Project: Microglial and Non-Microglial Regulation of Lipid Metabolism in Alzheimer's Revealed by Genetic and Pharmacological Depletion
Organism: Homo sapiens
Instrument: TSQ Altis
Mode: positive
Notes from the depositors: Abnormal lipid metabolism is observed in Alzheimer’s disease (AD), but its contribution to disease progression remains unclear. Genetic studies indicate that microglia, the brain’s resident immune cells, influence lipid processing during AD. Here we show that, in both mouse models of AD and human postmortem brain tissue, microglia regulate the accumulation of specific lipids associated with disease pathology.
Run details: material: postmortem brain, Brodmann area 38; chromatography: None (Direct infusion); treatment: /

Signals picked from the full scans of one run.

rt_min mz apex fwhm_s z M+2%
6.32 919.0 2.4e5 53 1 -
6.32 970.6 2.3e5 78 - -
6.33 716.9 2.5e5 33 - -
6.33 672.9 2.4e5 4 - -
6.33 982.4 2.1e5 14 - -
6.33 996.0 2.1e5 22 - -
6.35 655.8 2.4e5 10 - -
6.35 855.0 2.3e5 6 - -
6.35 702.2 1.7e5 6 - -
6.36 917.4 2.5e5 11 - -
6.36 621.7 2.4e5 6 - -
6.36 998.5 2.4e5 63 - -
6.36 643.9 2.4e5 22 - -
6.36 908.6 2.1e5 6 - -
6.36 891.1 2.0e5 7 - -
6.36 939.5 1.9e5 9 - -
6.36 963.5 1.8e5 6 - -
6.37 983.0 2.3e5 29 - -
6.37 685.4 2.3e5 18 - -
6.37 602.6 2.3e5 11 - -
6.37 905.1 2.3e5 10 - -
6.37 972.8 2.1e5 22 - -
6.39 864.1 2.5e5 12 - -
6.39 938.8 2.5e5 29 - -
6.39 686.4 2.5e5 14 - -
6.39 865.1 2.3e5 14 - -
6.41 991.7 2.6e5 44 - -
6.41 624.3 2.5e5 38 - -
6.41 977.9 2.2e5 36 - -
6.43 990.7 2.4e5 55 - -
6.43 887.2 2.3e5 55 - -
6.43 628.2 2.3e5 10 - -
6.43 987.7 2.2e5 32 1 -
6.44 868.9 2.3e5 8 - -
6.45 960.2 2.4e5 6 - -
6.45 970.5 2.4e5 11 - -
6.45 955.4 2.4e5 27 1 -
6.45 869.9 2.3e5 18 - -
6.45 921.2 2.3e5 6 - -
6.45 602.8 1.7e5 6 - -
6.47 982.6 2.2e5 5 - -
6.47 998.0 2.1e5 35 - -
6.48 619.1 2.6e5 22 - -
6.51 727.2 2.3e5 8 - -
6.51 968.9 2.1e5 21 - -
6.53 867.0 2.5e5 32 - -
6.53 936.4 2.4e5 4 - -
6.53 855.0 2.4e5 8 - -
6.53 981.3 2.2e5 21 - -
6.53 619.9 2.1e5 4 - -
6.53 602.5 1.7e5 21 - -
6.55 941.8 2.5e5 32 - -
6.55 888.8 2.4e5 6 - -
6.55 627.9 2.3e5 6 - -
6.55 969.3 2.3e5 36 - -
6.57 910.7 2.4e5 12 - -
6.57 973.2 2.3e5 9 - -
6.57 898.3 2.2e5 11 - -
6.59 925.7 2.5e5 38 - -
6.59 843.4 2.2e5 10 - -
6.59 982.5 1.9e5 6 - -
6.60 659.0 2.2e5 10 - -
6.60 866.2 2.1e5 21 - -
6.60 610.3 2.0e5 10 - -
6.61 825.9 2.6e5 10 - -
6.61 906.5 2.6e5 11 - -
6.61 960.7 2.5e5 44 - -
6.61 664.0 2.3e5 14 - -
6.61 648.2 2.0e5 16 - -
6.63 980.8 2.3e5 20 - -
6.64 927.2 2.6e5 17 - -
6.64 975.3 2.2e5 10 - -
6.65 935.2 2.5e5 9 - -
6.65 992.8 2.2e5 28 - -
6.67 954.7 2.5e5 22 - -
6.67 994.6 2.2e5 25 - -
6.67 628.3 1.9e5 5 - -
6.68 715.0 2.6e5 18 - -
6.68 869.8 2.4e5 8 - -
6.68 627.8 2.3e5 8 - -
6.68 648.6 2.1e5 17 - -
6.69 953.3 2.6e5 10 - -
6.69 876.3 2.5e5 26 - -
6.69 913.0 1.9e5 11 - -
6.71 875.0 2.4e5 15 - -
6.71 612.4 2.2e5 10 - -
6.71 666.1 2.0e5 5 - -
6.72 941.4 2.4e5 13 1 -
6.72 910.2 2.4e5 8 - -
6.72 859.1 2.3e5 10 - -
6.72 957.3 2.2e5 9 - -
6.73 727.8 2.6e5 8 - -
6.73 885.3 2.4e5 6 - -
6.73 888.0 2.4e5 9 - -
6.73 706.3 2.1e5 6 - -
6.75 977.0 2.5e5 18 - -
6.75 908.5 2.3e5 23 - -
6.75 894.7 2.3e5 12 - -
6.75 906.1 2.0e5 10 1 -
6.76 935.6 2.3e5 5 - -
